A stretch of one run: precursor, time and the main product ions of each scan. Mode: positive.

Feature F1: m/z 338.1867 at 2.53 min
strong (>30%): 70.066 110.070 127.085 186.124 235.119 245.114
medium (5-30%): 98.059 129.102 162.101 283.174

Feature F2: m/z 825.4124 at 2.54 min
strong (>30%): 205.098 622.028
medium (5-30%): 188.070 209.085 623.035 644.005
weak (<5%): 371.138 648.600 747.041 817.899

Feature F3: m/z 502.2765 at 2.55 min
strong (>30%): 70.065 244.130 332.177 341.182 380.701
medium (5-30%): 147.076 155.079 186.123 283.176 381.196

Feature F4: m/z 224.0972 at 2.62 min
strong (>30%): 79.041 107.036 117.057 135.031
medium (5-30%): 115.055 131.073 132.081 153.041 160.075 172.038

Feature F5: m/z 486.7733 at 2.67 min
strong (>30%): 127.086 155.081 380.229
medium (5-30%): 126.055 129.099 252.132 283.176 361.197 409.722 477.289

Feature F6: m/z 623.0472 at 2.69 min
strong (>30%): 477.989 540.007 558.016
medium (5-30%): 331.953 393.971 413.978 415.970 455.988 475.993 541.009

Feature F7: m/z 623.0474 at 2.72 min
strong (>30%): 477.990 540.007 558.016
medium (5-30%): 351.961 393.973 413.979 415.975 455.986 475.996 541.011

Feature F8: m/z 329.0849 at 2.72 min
strong (>30%): 249.066 265.061 293.056
medium (5-30%): 196.039 221.072 224.034 237.067 266.064 294.059 311.066

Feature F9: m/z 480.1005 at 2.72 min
strong (>30%): 217.024 304.055
medium (5-30%): 88.039 218.027 219.019 258.050 261.089 319.166 380.231
weak (<5%): 347.153

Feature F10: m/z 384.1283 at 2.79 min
strong (>30%): 250.098 276.076 338.113 348.098 366.108
medium (5-30%): 221.074 249.065 280.108 306.087 339.116

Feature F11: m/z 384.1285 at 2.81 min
strong (>30%): 276.073 338.117 348.098 366.109
medium (5-30%): 221.071 223.084 250.096 306.085 322.117 339.116

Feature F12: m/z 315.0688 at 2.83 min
strong (>30%): 235.050 279.038
medium (5-30%): 179.059 195.055 207.054 223.051 236.055 251.045 280.043 297.049

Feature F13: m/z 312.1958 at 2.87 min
strong (>30%): 235.050 279.040
medium (5-30%): 112.085 168.050 176.068 179.061 195.054 223.050 251.045 297.049

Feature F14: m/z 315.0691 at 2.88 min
strong (>30%): 235.051 251.043 279.040
medium (5-30%): 70.065 112.087 195.054 223.050 239.148 280.043 297.051

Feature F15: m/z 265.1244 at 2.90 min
strong (>30%): 120.080 176.070
medium (5-30%): 91.054 93.067 103.054 116.073 130.066 133.052 177.071 178.085

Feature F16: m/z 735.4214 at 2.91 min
strong (>30%): 371.191
medium (5-30%): 141.102 266.154 274.142 337.221 365.218 372.196 373.202 434.270 664.369

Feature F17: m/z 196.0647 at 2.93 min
strong (>30%): 80.049 108.044 136.039
medium (5-30%): 81.052 92.048 178.049
weak (<5%): 65.038 107.047 109.048 110.059

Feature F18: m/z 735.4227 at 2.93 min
strong (>30%): 371.192
medium (5-30%): 186.076 218.042 230.045 266.148 337.222 365.220 372.196 462.273 664.365

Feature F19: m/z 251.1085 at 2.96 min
strong (>30%): 120.044
medium (5-30%): 92.049 121.028 121.048 162.054
weak (<5%): 65.038 122.047

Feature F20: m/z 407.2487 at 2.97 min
strong (>30%): 86.096 164.107 196.134 212.128 230.138 323.195
medium (5-30%): 128.107 138.055 210.112 371.216

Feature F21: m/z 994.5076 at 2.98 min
strong (>30%): 371.193 664.367
medium (5-30%): 294.180 372.194 409.215 624.299 625.292 665.375
weak (<5%): 525.241 666.376

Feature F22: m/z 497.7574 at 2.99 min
strong (>30%): 242.079 260.087 274.140 371.192
medium (5-30%): 70.065 195.112 266.185 294.179 295.180 372.197

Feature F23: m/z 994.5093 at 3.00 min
strong (>30%): 371.193 664.370
medium (5-30%): 294.181 372.194 373.200 624.295 625.303 665.370
weak (<5%): 371.149 567.325

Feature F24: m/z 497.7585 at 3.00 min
strong (>30%): 242.076 260.087 274.139 294.182 371.193
medium (5-30%): 185.055 295.184 331.123 372.193 409.208

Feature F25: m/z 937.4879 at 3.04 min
strong (>30%): 314.170 607.346 624.300
medium (5-30%): 294.181 315.173 608.352 625.303
weak (<5%): 212.139 295.184 609.354

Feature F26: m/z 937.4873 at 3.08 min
strong (>30%): 314.172 607.346 624.299
medium (5-30%): 217.118 294.185 315.172 428.170 608.344 609.354 625.311

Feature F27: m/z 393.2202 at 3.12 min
strong (>30%): 86.097 120.080 216.087 240.087 241.091 242.093 300.103
medium (5-30%): 129.104 327.233

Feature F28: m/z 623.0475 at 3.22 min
strong (>30%): 477.989 540.006 558.016
medium (5-30%): 331.954 393.970 413.978 415.974 455.987 475.993 541.004

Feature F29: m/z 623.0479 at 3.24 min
strong (>30%): 477.988 540.006 558.017
medium (5-30%): 353.953 393.971 413.978 415.973 455.986 475.994 541.015

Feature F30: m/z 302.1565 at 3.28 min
strong (>30%): 132.080 159.091
medium (5-30%): 70.064 114.057 115.056 117.058 130.064 131.068 142.064 170.059

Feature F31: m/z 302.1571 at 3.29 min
strong (>30%): 132.080 142.064 159.091
medium (5-30%): 70.065 114.055 116.072 117.057 125.072 130.065 170.062

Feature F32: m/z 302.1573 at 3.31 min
strong (>30%): 130.065 132.080 159.092
medium (5-30%): 115.053 116.070 117.056 142.064 144.079 160.095 170.060

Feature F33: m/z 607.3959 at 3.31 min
strong (>30%): 197.129 213.123 296.195 395.264
medium (5-30%): 70.065 116.070 169.132 297.201 367.266 396.263

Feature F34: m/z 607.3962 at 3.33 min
strong (>30%): 169.131 197.128 213.122 296.196
medium (5-30%): 70.064 180.065 198.132 214.124 297.201 395.257

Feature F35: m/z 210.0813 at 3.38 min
strong (>30%): 148.021
medium (5-30%): 80.050 94.995 106.995 108.043 136.021 149.025 164.016 192.010
weak (<5%): 120.043

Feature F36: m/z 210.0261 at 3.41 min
strong (>30%): 136.020 148.020
medium (5-30%): 84.959 94.995 106.997 108.044 109.010 164.017 192.013
weak (<5%): 104.051

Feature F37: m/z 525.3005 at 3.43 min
strong (>30%): 136.069 197.073 523.249

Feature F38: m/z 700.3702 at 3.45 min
strong (>30%): 229.155
medium (5-30%): 201.124 229.120 230.158 244.093 286.133 340.184 343.162 359.116 472.206

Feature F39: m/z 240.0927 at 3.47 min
strong (>30%): 106.065 134.060 135.031 162.054
medium (5-30%): 79.055 107.035 107.069 136.035 153.042 180.064

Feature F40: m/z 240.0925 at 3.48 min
strong (>30%): 79.042 106.065 134.058 135.031 162.055
medium (5-30%): 77.039 84.959 107.036 109.991 180.065

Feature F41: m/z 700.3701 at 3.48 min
strong (>30%): 229.154
medium (5-30%): 201.123 229.120 230.157 244.095 286.139 343.165 359.113 444.204 472.204

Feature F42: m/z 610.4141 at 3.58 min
strong (>30%): 133.085 213.123 591.366 592.385
medium (5-30%): 113.021

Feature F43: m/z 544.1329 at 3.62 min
strong (>30%): 152.070 368.087
medium (5-30%): 92.049 122.060 153.072 184.043 185.048 369.092 370.087
weak (<5%): 536.256

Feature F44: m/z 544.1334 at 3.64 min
strong (>30%): 152.070 368.086
medium (5-30%): 92.049 122.058 153.076 184.042 185.050 369.090 370.084 535.762

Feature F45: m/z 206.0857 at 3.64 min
strong (>30%): 115.052 118.064 130.065
medium (5-30%): 91.052 117.057 131.068 142.063 143.071 146.059 170.058

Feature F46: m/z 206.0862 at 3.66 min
strong (>30%): 118.065 130.065
medium (5-30%): 91.054 103.055 115.053 117.056 131.068 132.080 142.062 143.074

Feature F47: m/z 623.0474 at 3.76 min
strong (>30%): 477.990 540.006
medium (5-30%): 351.960 393.972 413.978 415.972 455.988 475.995 541.011 558.017

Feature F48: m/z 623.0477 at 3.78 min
strong (>30%): 477.990 540.006 558.016
medium (5-30%): 331.955 393.972 413.976 415.973 455.990 475.994 541.007

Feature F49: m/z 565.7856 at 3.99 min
strong (>30%): 535.761 536.262
medium (5-30%): 457.206 457.705 512.739 526.755 527.259 536.761 537.268 556.761

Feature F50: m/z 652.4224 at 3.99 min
strong (>30%): 592.385 593.385
medium (5-30%): 255.212 256.214 435.275 545.346 546.345 574.375 594.391 634.389

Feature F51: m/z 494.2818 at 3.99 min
strong (>30%): 134.086 166.090 177.123 203.064 431.340 473.340 474.339 491.219 491.354

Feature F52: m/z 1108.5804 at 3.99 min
strong (>30%): 1048.532 1049.555
medium (5-30%): 193.065 1030.538 1050.547 1090.557 1093.554

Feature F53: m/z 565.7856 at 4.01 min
strong (>30%): 535.760 536.262
medium (5-30%): 457.207 457.711 490.358 512.244 526.754 527.257 536.766 556.763

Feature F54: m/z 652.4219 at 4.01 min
strong (>30%): 592.382 593.385
medium (5-30%): 255.211 256.214 435.275 436.281 545.352 574.373 575.369 634.397

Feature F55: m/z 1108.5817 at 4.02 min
strong (>30%): 1048.527 1049.550 1050.540
medium (5-30%): 711.741 1049.496

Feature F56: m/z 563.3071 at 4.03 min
strong (>30%): 535.760 536.262
medium (5-30%): 457.205 512.747 526.757 527.256 536.767 537.263 556.762 557.270

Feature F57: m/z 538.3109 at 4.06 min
strong (>30%): 133.085 166.090 221.142 273.081 361.205 362.210 453.208 512.203 535.281

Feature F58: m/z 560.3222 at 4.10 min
strong (>30%): 89.063 131.069 166.096 167.093 188.103 210.114 296.059 544.084 557.302

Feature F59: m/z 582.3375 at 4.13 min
strong (>30%): 144.076 177.108 438.213 579.309 579.799

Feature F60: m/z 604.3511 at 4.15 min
strong (>30%): 89.060 120.042 144.080 161.116 177.108 221.141 229.149 569.241 601.325 602.369

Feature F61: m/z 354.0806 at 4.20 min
strong (>30%): 108.044 110.060 126.054 138.054 170.026 185.053
medium (5-30%): 93.057 121.052 127.057 306.065

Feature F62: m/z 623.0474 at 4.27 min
strong (>30%): 477.989 540.007 558.015
medium (5-30%): 331.954 393.970 413.979 415.973 455.988 475.992 541.009

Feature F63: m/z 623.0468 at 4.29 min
strong (>30%): 477.990 540.005 558.016
medium (5-30%): 331.953 393.970 413.977 415.972 455.988 475.994 541.009

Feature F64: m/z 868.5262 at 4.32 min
strong (>30%): 181.078 253.141 738.724

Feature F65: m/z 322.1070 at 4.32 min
strong (>30%): 256.071 290.073 307.076
medium (5-30%): 236.060 250.078 257.081 278.072 279.082 291.076 308.081

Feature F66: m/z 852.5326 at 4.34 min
strong (>30%): 850.507

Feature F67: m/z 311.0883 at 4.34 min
strong (>30%): 92.049 108.044 156.076
medium (5-30%): 141.054 154.060 156.010 157.079 173.058 245.101
weak (<5%): 125.056

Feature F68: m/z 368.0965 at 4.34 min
strong (>30%): 92.049 122.059 152.070 184.042
medium (5-30%): 123.062 137.049 138.055 140.069 153.072 185.050

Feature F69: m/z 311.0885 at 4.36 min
strong (>30%): 92.049 108.044 156.076
medium (5-30%): 65.039 141.052 154.060 156.011 157.078 173.058 218.021

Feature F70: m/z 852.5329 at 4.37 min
strong (>30%): 850.490

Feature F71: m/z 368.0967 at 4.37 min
strong (>30%): 92.049 122.059 152.070 184.043
medium (5-30%): 65.037 93.056 138.054 185.050 320.092
weak (<5%): 287.055

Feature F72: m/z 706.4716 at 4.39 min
strong (>30%): 644.008
medium (5-30%): 281.104 704.432

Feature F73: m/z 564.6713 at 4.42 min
strong (>30%): 89.059 133.085
medium (5-30%): 80.054 102.069 124.080 144.076 155.099 166.093 177.111 221.139

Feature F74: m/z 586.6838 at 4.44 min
strong (>30%): 133.086 177.111 343.166
medium (5-30%): 89.059 102.068 144.076 155.098 166.088 188.101 467.241

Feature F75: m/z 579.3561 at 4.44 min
strong (>30%): 89.059 133.085 177.111
medium (5-30%): 80.054 87.044 102.067 124.079 144.076 146.093 166.091

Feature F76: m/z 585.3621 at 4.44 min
strong (>30%): 133.086 343.165
medium (5-30%): 89.059 144.074 155.099 166.090 177.110 221.138 232.129 465.224

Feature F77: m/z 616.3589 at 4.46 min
strong (>30%): 102.069 133.084 144.077 146.097 155.097 166.089 177.113 210.117 221.138
medium (5-30%): 188.102

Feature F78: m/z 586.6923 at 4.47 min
strong (>30%): 343.165
medium (5-30%): 89.059 133.085 177.112 344.165 464.227 465.225 466.228 467.242
weak (<5%): 221.133

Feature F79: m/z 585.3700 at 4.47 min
strong (>30%): 133.085 343.165
medium (5-30%): 89.060 177.112 188.102 344.168 464.219 465.219 466.229 467.241

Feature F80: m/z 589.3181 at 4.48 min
strong (>30%): 343.163
medium (5-30%): 344.167 464.221 466.227
weak (<5%): 144.074 257.127 283.117 345.169 465.220 467.231

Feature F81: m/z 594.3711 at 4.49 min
strong (>30%): 133.086 343.166 591.316 592.317
medium (5-30%): 89.059 155.097 166.091 177.110 344.166 467.246

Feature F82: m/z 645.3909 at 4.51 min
strong (>30%): 89.058 124.077 133.084 144.076 146.092 166.086 177.110 188.102 221.134
medium (5-30%): 155.097

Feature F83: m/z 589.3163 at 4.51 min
strong (>30%): 343.161
medium (5-30%): 344.165 464.227 465.216
weak (<5%): 153.054 196.087 345.167 358.962 467.224 558.013

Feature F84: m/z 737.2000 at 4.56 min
strong (>30%): 380.084
medium (5-30%): 362.076 381.087
weak (<5%): 209.079 251.050 269.053 358.099 363.072 382.079 414.061

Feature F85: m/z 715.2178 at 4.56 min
strong (>30%): 269.055 358.101
medium (5-30%): 251.043 270.057 340.090 359.104
weak (<5%): 89.058 144.078 271.060 341.091

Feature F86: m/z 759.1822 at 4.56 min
strong (>30%): 402.064
medium (5-30%): 269.053 380.076 384.055 403.064
weak (<5%): 385.061 404.066 436.034 475.177 740.169

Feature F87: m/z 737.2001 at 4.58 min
strong (>30%): 380.085
medium (5-30%): 89.060 362.073 381.087
weak (<5%): 133.087 166.092 396.043 398.079 733.743 734.075

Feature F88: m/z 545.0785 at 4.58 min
strong (>30%): 89.059 102.067 124.079 133.085 177.111
medium (5-30%): 73.029 80.054 144.076 146.092 166.088

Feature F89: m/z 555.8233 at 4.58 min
strong (>30%): 89.059 102.067 133.086 144.077 166.089 177.111
medium (5-30%): 80.055 124.080 146.094 232.134

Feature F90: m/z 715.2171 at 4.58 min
strong (>30%): 269.056 358.103
medium (5-30%): 89.058 102.067 133.086 144.075 254.141 270.058 340.094 359.107

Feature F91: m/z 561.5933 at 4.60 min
strong (>30%): 89.059 102.068 124.080 133.086 144.075 177.111 221.139
medium (5-30%): 146.093 166.092 232.126

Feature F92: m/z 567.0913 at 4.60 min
strong (>30%): 89.059 102.068 124.080 133.085 144.076 166.089 177.113 188.103 221.139
medium (5-30%): 146.092

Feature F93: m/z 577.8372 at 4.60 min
strong (>30%): 89.059 102.067 124.081 133.085 144.076 166.090 177.110
medium (5-30%): 155.098 188.104 232.130

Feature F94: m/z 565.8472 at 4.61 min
strong (>30%): 89.059 124.081 133.085 177.112
medium (5-30%): 80.054 102.067 144.077 146.090 155.098 221.135

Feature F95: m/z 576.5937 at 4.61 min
strong (>30%): 89.059 102.067 124.079 133.086 144.078 166.089 177.111
medium (5-30%): 146.093 188.101 221.139

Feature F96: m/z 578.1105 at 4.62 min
strong (>30%): 89.060 102.067 124.080 133.086 177.112
medium (5-30%): 80.055 144.076 146.094 155.098 210.115

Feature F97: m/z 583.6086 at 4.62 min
strong (>30%): 89.059 102.067 124.080 133.086 144.077 146.093 166.088 177.111
medium (5-30%): 188.101 221.138

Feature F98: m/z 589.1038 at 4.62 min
strong (>30%): 89.059 124.080 133.085 177.112
medium (5-30%): 102.067 144.075 146.094 155.098 166.089 188.103

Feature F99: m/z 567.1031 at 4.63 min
strong (>30%): 89.059 133.086 177.111
medium (5-30%): 102.067 124.081 144.078 146.095 166.089 221.135 232.133

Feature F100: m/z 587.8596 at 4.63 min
strong (>30%): 89.060 102.067 124.081 133.086 177.112
medium (5-30%): 80.054 146.092 155.098 166.091 221.139

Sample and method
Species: Homo sapiens
Acquired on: maXis
Preparation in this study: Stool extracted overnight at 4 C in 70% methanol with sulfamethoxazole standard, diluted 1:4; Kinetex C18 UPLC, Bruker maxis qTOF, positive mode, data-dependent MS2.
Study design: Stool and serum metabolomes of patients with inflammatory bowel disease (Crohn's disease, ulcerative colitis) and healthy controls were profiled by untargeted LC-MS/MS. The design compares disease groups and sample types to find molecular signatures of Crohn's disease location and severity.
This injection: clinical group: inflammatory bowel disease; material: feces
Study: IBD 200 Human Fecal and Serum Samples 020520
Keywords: human, fecal, IBD
Repository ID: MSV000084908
